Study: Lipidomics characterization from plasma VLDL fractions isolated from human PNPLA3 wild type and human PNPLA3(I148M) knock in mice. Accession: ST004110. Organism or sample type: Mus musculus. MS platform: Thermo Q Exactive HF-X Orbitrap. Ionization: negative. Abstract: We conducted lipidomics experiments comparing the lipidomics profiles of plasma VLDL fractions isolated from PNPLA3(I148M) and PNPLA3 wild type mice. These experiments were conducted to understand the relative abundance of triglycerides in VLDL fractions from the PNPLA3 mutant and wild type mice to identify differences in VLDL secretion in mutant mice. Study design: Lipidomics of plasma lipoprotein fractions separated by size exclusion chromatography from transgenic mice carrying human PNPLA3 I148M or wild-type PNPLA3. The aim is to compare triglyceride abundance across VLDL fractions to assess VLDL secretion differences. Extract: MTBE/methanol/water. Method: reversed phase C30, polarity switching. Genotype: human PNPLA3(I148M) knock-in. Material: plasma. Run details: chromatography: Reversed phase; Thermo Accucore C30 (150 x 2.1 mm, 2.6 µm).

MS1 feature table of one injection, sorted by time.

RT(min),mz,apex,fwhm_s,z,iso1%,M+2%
4.20,356.8884,5.5e4,21,-,-,-
4.23,576.8822,7.5e4,10,-,-,-
4.23,794.9529,4.9e4,10,-,-,-
4.24,212.9649,7.1e4,30,-,-,-
4.24,616.8700,6.7e4,50,-,-,-
4.24,494.8530,5.8e4,16,-,-,-
4.24,540.9235,5.5e4,33,-,-,-
4.26,348.8576,6.8e4,16,-,-,-
4.27,249.1177,7.4e4,114,-,-,-
4.27,362.8760,6.7e4,32,-,-,-
4.27,248.8263,6.0e4,4,-,-,-
4.29,638.8127,6.1e4,12,-,-,-
4.29,272.8987,5.0e4,18,-,-,-
4.30,242.1765,5.7e4,6,-,-,-
4.30,506.8723,5.2e4,7,-,-,-
4.30,312.9214,4.8e4,11,-,-,-
4.32,248.7305,1.1e5,33,-,-,-
4.33,602.8534,6.3e4,55,-,-,-
4.35,262.9896,6.4e4,11,-,-,-
4.35,346.9976,5.5e4,12,-,-,-
4.35,236.9296,5.0e4,6,-,-,-
4.35,239.0672,4.5e4,4,-,-,-
4.38,248.8302,6.3e4,9,-,-,-
4.38,438.8083,4.8e4,8,-,-,-
4.39,225.0061,1.1e5,24,-,-,-
4.39,227.0282,6.9e4,29,-,-,-
4.41,446.9064,8.5e4,22,-,-,-
4.41,219.0984,7.3e4,12,-,-,-
4.41,301.5261,4.4e4,11,-,-,-
4.42,586.8380,7.1e4,46,-,-,-
4.42,540.9241,6.1e4,18,-,-,-
4.42,316.0964,4.7e4,17,-,-,-
4.44,508.8929,5.9e4,29,-,-,-
4.44,245.9891,5.1e4,7,-,-,-
4.47,542.8531,7.0e4,115,-,-,-
4.47,576.8826,6.3e4,9,-,-,-
4.47,634.8801,4.5e4,6,-,-,-
4.50,230.0416,5.5e4,21,-,-,-
4.53,248.8268,6.4e4,13,-,-,-
4.53,212.9791,6.1e4,13,-,-,-
4.53,481.9236,5.3e4,11,-,-,-
4.54,326.2704,1.1e5,10,-,-,-
4.54,376.0681,6.3e4,7,-,-,-
4.57,590.8978,7.5e4,24,-,-,-
4.57,242.1766,6.3e4,5,-,-,-
4.57,249.2191,5.8e4,25,-,-,-
4.57,204.9565,5.2e4,35,-,-,-
4.57,226.8008,5.2e4,21,-,-,-
4.59,262.9896,6.3e4,11,-,-,-
4.59,668.8407,5.7e4,7,-,-,-
4.60,490.8591,5.3e4,7,-,-,-
4.62,304.9145,5.7e4,7,-,-,-
4.63,253.1453,6.3e4,7,-,-,-
4.63,247.7944,6.2e4,40,-,-,-
4.63,250.1606,6.1e4,41,-,-,-
4.63,219.0984,4.7e4,8,-,-,-
4.65,249.2142,5.2e4,4,-,-,-
4.65,584.8405,4.4e4,9,-,-,-
4.66,514.8935,6.0e4,24,-,-,-
4.66,472.9112,4.8e4,21,-,-,-
4.68,248.9409,2.1e5,14,-,-,-
4.68,285.9092,8.4e4,27,-,-,-
4.68,236.9297,7.6e4,13,-,-,-
4.69,233.9309,1.9e5,8,-,-,-
4.69,209.9266,8.1e4,8,-,-,-
4.71,494.8722,5.2e4,11,-,-,-
4.72,249.0020,1.8e5,13,-,-,-
4.72,492.8561,8.9e4,39,-,-,-
4.72,248.8296,6.9e4,17,-,-,-
4.72,481.9241,5.1e4,5,-,-,-
4.73,638.8126,5.2e4,12,-,-,-
4.75,225.0076,1.1e5,22,-,-,-
4.75,572.8214,5.5e4,6,-,-,-
4.76,554.9394,5.8e4,8,-,-,-
4.76,490.8589,4.8e4,12,-,-,-
4.78,376.0683,5.0e4,7,-,-,-
4.80,634.8810,7.0e4,10,-,-,-
4.80,438.8079,5.8e4,23,-,-,-
4.81,590.8317,4.6e4,12,-,-,-
4.83,616.8701,9.3e4,31,-,-,-
4.83,272.0509,4.7e4,14,-,-,-
4.84,369.8785,2.1e5,286,-,-,-
4.86,394.8909,5.0e4,5,-,-,-
4.86,272.8989,4.4e4,11,-,-,-
4.87,212.9790,6.2e4,17,-,-,-
4.87,359.9030,6.1e4,31,-,-,-
4.89,239.9029,4.6e4,6,-,-,-
4.90,248.9377,1.4e5,10,-,-,-
4.90,249.0235,1.1e5,101,-,-,-
4.90,285.9093,1.0e5,21,-,-,-
4.90,561.8783,7.1e4,71,-,-,-
4.90,325.1847,7.1e4,24,-,-,-
4.92,505.9042,5.6e4,16,-,-,-
4.95,362.8760,5.1e4,10,-,-,-
4.96,346.9973,6.1e4,19,-,-,-
4.98,237.9308,5.2e4,15,-,-,-
4.99,242.1766,6.7e4,48,-,-,-
4.99,472.9111,5.7e4,8,-,-,-
4.99,284.9428,4.8e4,20,-,-,-
5.01,486.9523,6.5e4,106,-,-,-
5.01,494.8529,6.3e4,10,-,-,-
5.01,229.0081,5.0e4,15,-,-,-
5.02,225.0081,1.0e5,15,-,-,-
5.02,316.0964,5.0e4,15,-,-,-
5.04,471.9429,6.0e4,14,-,-,-
5.04,494.8722,5.7e4,10,-,-,-
5.04,244.0553,5.7e4,17,-,-,-
5.04,356.8887,5.3e4,16,-,-,-
5.05,304.9145,6.0e4,13,-,-,-
5.07,248.8296,7.2e4,17,-,-,-
5.07,212.9648,7.2e4,51,-,-,-
5.07,584.8412,4.8e4,6,-,-,-
5.08,470.9133,6.3e4,9,-,-,-
5.08,247.7947,4.7e4,10,-,-,-
5.11,205.8392,2.0e5,4,-,-,-
5.11,225.8971,1.6e5,5,-,-,-
5.11,348.8589,1.3e5,4,-,-,-
5.11,312.9209,6.2e4,17,-,-,-
5.13,235.9192,6.9e4,17,-,-,-
5.13,362.8761,5.8e4,12,-,-,-
5.14,490.8587,7.3e4,53,-,-,-
5.14,602.8537,7.3e4,17,-,-,-
5.14,506.8725,6.4e4,72,-,-,-
5.14,230.0416,4.9e4,16,-,-,-
5.16,229.0375,6.1e4,4,-,-,-
5.16,204.9565,5.9e4,9,-,-,-
5.16,316.9610,5.6e4,6,-,-,-
5.17,250.9806,6.9e4,44,-,-,-
5.17,590.8978,6.6e4,23,-,-,-
5.17,301.5242,4.4e4,6,-,-,-
5.21,534.8674,6.1e4,12,-,-,-
5.21,472.9114,6.1e4,52,-,-,-
5.21,357.0907,5.3e4,15,-,-,-
5.21,272.0509,4.8e4,7,-,-,-
5.21,508.8694,4.8e4,8,-,-,-
5.23,844.9485,1.0e5,61,-,-,-
5.23,636.8775,6.4e4,7,-,-,-
5.23,244.0554,5.7e4,38,-,-,-
5.23,470.9131,5.4e4,6,-,-,-
5.24,494.8527,5.9e4,12,-,-,-
5.24,346.9969,5.4e4,20,-,-,-
5.27,208.0726,9.3e4,25,-,-,-
5.29,325.1845,6.8e4,23,-,-,-
5.29,668.8419,4.5e4,7,-,-,-
5.30,248.8951,9.4e4,6,-,-,-
5.30,508.8931,8.4e4,24,-,-,-
5.30,212.9790,6.4e4,19,-,-,-
5.30,540.9238,6.0e4,38,-,-,-
5.32,248.8266,6.0e4,20,-,-,-
5.33,248.7307,1.0e5,21,-,-,-
5.33,229.0080,7.3e4,17,-,-,-
5.33,251.0917,6.8e4,8,-,-,-
5.33,201.0989,5.8e4,11,-,-,-
5.33,587.9067,5.8e4,22,-,-,-
5.35,514.8941,5.9e4,19,-,-,-
5.39,245.9891,5.7e4,17,-,-,-
5.41,249.0024,1.8e5,4,-,-,-
5.41,548.9483,5.6e4,12,-,-,-
5.42,235.9192,5.6e4,10,-,-,-
5.44,236.9296,1.1e5,42,-,-,-
5.44,250.9807,8.0e4,33,-,-,-
5.44,222.8976,7.9e4,15,-,-,-
5.44,304.9146,7.1e4,6,-,-,-
5.44,352.8543,6.6e4,7,-,-,-
5.44,249.1200,6.0e4,6,-,-,-
5.44,209.9264,5.8e4,6,-,-,-
5.44,434.9808,5.3e4,5,-,-,-
5.44,503.9070,4.4e4,15,-,-,-
5.45,225.0049,1.1e5,43,-,-,-
5.45,235.9331,5.6e4,10,-,-,-
5.45,452.9238,5.4e4,8,-,-,-
5.45,394.8910,4.5e4,9,-,-,-
5.47,208.0726,6.8e4,46,-,-,-
5.47,393.9434,5.4e4,8,-,-,-
5.47,335.8918,4.9e4,7,-,-,-
5.48,572.8218,7.0e4,14,-,-,-
5.48,600.9202,4.5e4,13,-,-,-
5.51,636.8790,4.6e4,11,-,-,-
5.53,230.9560,8.6e4,70,-,-,-
5.53,634.8810,7.4e4,48,-,-,-
5.53,304.9144,5.6e4,10,-,-,-
5.57,230.0416,5.6e4,24,-,-,-
5.57,272.0512,5.1e4,6,-,-,-
5.59,294.9541,6.8e4,7,-,-,-
5.59,571.8940,5.6e4,11,-,-,-
5.60,584.8406,6.8e4,11,-,-,-
5.60,621.8672,5.0e4,5,-,-,-
5.62,508.8935,8.5e4,30,-,-,-
5.62,248.8267,7.1e4,11,-,-,-
5.62,544.8467,4.5e4,8,-,-,-
5.63,548.8828,7.3e4,21,-,-,-
5.63,576.8825,6.7e4,71,-,-,-
5.63,644.8046,4.8e4,7,-,-,-
5.65,588.8356,7.9e4,94,-,-,-
5.66,250.1607,8.0e4,17,-,-,-
5.66,247.7944,6.8e4,26,-,-,-
5.66,668.8413,6.2e4,8,-,-,-
5.66,532.9313,5.8e4,6,-,-,-
5.67,225.0037,1.0e5,14,-,-,-
5.69,219.0985,5.8e4,6,-,-,-
